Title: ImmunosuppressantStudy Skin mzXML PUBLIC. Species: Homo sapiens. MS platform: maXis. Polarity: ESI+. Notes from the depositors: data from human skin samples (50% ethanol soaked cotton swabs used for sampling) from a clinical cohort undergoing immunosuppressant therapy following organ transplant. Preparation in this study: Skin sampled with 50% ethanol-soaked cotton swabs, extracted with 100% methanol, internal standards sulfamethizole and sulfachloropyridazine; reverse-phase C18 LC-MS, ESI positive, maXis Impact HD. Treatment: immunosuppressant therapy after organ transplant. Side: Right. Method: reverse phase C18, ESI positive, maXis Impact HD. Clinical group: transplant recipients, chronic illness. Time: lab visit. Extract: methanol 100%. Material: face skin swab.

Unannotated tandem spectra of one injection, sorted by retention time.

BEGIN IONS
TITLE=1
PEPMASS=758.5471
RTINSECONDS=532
227.2015 5
228.2040 6
229.2069 2
255.2313 1
256.2338 1
758.5476 100
END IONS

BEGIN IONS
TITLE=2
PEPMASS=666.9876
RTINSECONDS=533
109.1035 8
129.0433 8
135.1310 8
159.1145 11
173.0960 8
173.1628 13
174.1535 9
197.0880 8
210.1206 8
215.1550 8
217.1938 8
225.2004 9
227.0888 8
227.2005 91
228.2026 23
229.1472 8
239.1620 9
255.1217 8
255.2297 27
256.2340 11
257.2174 9
283.2632 95
284.2686 14
309.2788 100
310.2808 14
311.2947 48
312.2993 10
369.2563 16
371.2268 11
464.3753 9
564.3815 8
663.4661 14
663.6120 8
664.4949 9
665.4053 8
665.4856 11
END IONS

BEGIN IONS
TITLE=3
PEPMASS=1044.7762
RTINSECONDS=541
133.0874 2
199.1695 23
200.1730 4
227.2010 100
228.2041 15
255.2323 96
256.2357 18
271.2271 3
283.2635 24
284.2677 5
299.2573 4
359.2796 3
387.3085 3
1044.7743 26
END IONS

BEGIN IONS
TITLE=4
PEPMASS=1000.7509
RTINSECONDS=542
199.1693 3
227.2012 90
228.2040 13
255.2327 100
256.2356 15
271.2260 2
283.2637 2
299.2584 2
1000.7500 28
END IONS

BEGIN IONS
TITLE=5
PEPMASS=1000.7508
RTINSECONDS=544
87.0435 2
133.0845 5
171.1364 9
177.1160 2
199.1693 87
200.1729 14
227.2005 100
228.2039 14
239.2330 2
243.1972 3
253.2163 2
255.2324 94
256.2355 16
257.2379 3
271.2285 5
283.2639 87
284.2668 18
299.2596 3
311.2942 14
312.2985 4
315.2493 3
327.2903 2
331.2437 3
359.2806 3
387.3139 3
997.7448 2
1000.7506 25
END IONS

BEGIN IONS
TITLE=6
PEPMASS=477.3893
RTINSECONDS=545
85.1022 9
155.0231 11
171.0505 7
179.0492 8
218.0987 6
226.2160 13
227.2028 5
253.0471 7
264.0295 8
264.1025 13
265.1039 12
283.2617 7
342.6846 7
349.1998 8
361.1642 9
362.2115 100
363.1452 5
363.1716 10
363.2170 59
364.2155 7
365.2217 5
397.2420 7
417.2946 7
429.2867 11
474.3331 12
475.2595 5
475.3332 23
475.3808 7
477.3902 18
END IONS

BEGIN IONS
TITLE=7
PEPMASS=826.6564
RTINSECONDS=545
95.0884 6
123.0826 7
146.0593 6
175.1324 6
198.9935 6
225.1811 10
226.1440 6
227.2021 13
233.1728 6
241.2111 10
241.2637 7
255.2325 100
256.2355 34
257.2351 8
269.2490 29
270.2515 16
281.1018 6
283.2603 14
317.1628 7
319.1022 6
321.1760 7
329.1526 8
365.1908 7
374.1579 6
376.2525 7
439.2465 6
469.3750 6
511.4370 6
570.3439 7
587.1566 7
673.4968 8
823.4861 9
823.5624 7
824.5427 12
825.0366 11
826.6642 16
END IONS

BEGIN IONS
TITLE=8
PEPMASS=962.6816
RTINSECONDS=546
106.0792 2
117.0916 2
133.0853 2
147.0984 2
151.1160 1
199.1691 6
200.1736 8
227.2008 13
228.2057 5
229.2068 5
233.1455 1
243.1916 2
255.2307 27
256.2342 13
257.2397 7
281.2464 2
283.2649 6
284.2665 6
285.2661 4
291.1962 2
307.1543 2
311.2944 2
312.2955 2
313.3054 2
338.3044 2
441.2248 2
521.3833 2
601.4405 2
777.5059 2
926.3749 2
958.6686 3
958.7238 5
959.5851 2
959.7090 4
960.6962 4
962.6807 100
END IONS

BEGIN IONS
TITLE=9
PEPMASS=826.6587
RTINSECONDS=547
90.0573 6
124.0922 5
133.0852 11
172.0312 6
182.1107 6
199.1739 6
200.1473 7
203.1246 6
227.1991 51
228.2016 14
232.1280 5
241.2164 5
247.1705 6
255.2023 14
255.2315 100
256.2367 31
269.2468 21
274.1853 6
283.2657 21
284.2656 11
295.1230 6
299.2552 6
325.1534 6
329.1566 8
334.1644 6
352.1751 7
385.2442 6
426.2554 6
572.3788 7
609.4163 6
756.5210 6
769.5416 6
823.5504 6
823.6155 10
824.6451 6
826.6494 8
END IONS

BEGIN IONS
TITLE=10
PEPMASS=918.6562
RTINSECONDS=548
199.1696 4
200.1723 2
201.1759 1
227.2011 10
228.2032 8
229.2077 3
255.2316 10
256.2355 8
257.2393 4
258.2423 1
283.2633 3
284.2648 3
285.2676 2
914.7019 3
915.7033 2
916.6262 1
918.6553 100
END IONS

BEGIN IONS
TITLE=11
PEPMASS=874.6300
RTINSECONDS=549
227.2002 9
228.2046 7
229.2066 3
255.2321 8
256.2356 8
257.2379 2
870.6782 2
871.6782 1
874.6311 100
END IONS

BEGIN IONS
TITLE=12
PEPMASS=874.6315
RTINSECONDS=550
199.1696 4
200.1725 3
227.2015 11
228.2022 8
229.2083 4
230.2074 1
255.2318 9
256.2360 8
257.2388 2
283.2634 4
284.2660 2
285.2682 2
870.6678 3
871.6081 2
871.6722 2
872.5843 1
874.6306 100
END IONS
